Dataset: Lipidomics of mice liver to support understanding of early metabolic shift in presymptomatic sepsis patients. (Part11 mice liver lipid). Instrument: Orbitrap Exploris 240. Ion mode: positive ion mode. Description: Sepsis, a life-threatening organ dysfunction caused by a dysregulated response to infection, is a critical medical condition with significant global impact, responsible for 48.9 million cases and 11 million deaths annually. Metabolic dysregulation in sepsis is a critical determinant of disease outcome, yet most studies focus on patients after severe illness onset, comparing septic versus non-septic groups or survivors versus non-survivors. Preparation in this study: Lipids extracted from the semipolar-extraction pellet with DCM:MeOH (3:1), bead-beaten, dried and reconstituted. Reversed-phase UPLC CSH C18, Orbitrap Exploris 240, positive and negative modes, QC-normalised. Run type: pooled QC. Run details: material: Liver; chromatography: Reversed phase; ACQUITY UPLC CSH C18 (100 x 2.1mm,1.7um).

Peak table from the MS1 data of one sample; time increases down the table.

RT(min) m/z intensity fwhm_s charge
1.41 227.450 1.8e6 5 -
1.41 267.000 1.4e6 3 -
1.41 507.170 1.2e6 4 -
1.41 623.064 1.2e6 5 -
1.41 207.087 8.3e5 5 -
1.43 604.363 3.2e6 4 -
1.43 531.275 2.2e6 5 -
1.43 285.009 1.9e6 3 -
1.43 228.021 1.7e6 5 -
1.43 267.036 1.6e6 4 -
1.43 359.029 1.5e6 5 -
1.43 524.362 1.1e6 4 -
1.44 548.301 1.0e6 5 -
1.46 552.196 4.6e5 4 -
1.47 487.352 6.4e5 3 -
1.50 368.352 7.1e5 3 -
1.51 568.155 3.8e6 3 1
1.51 505.087 3.7e6 3 1
1.51 545.079 1.3e6 3 1
1.51 561.053 1.2e6 3 1
1.51 431.068 9.2e5 5 1
1.51 548.371 6.8e5 3 1
1.51 582.171 6.1e5 3 1
1.55 224.128 9.2e5 30 -
1.55 412.379 4.4e5 3 1
1.56 373.081 2.5e6 3 1
1.57 654.332 2.7e6 3 1
1.57 710.395 1.1e6 4 1
1.57 637.305 7.8e5 3 1
1.57 682.363 7.0e5 4 1
1.59 510.355 1.3e6 5 1
1.60 584.187 3.8e5 3 1
1.63 259.206 8.0e5 3 1
1.63 630.174 6.2e5 4 -
1.64 595.137 9.1e5 4 1
1.64 658.205 6.9e5 4 1
1.64 613.147 6.4e5 3 1
1.71 505.087 5.3e6 4 1
1.71 523.097 4.8e6 6 1
1.71 540.124 4.3e6 4 1
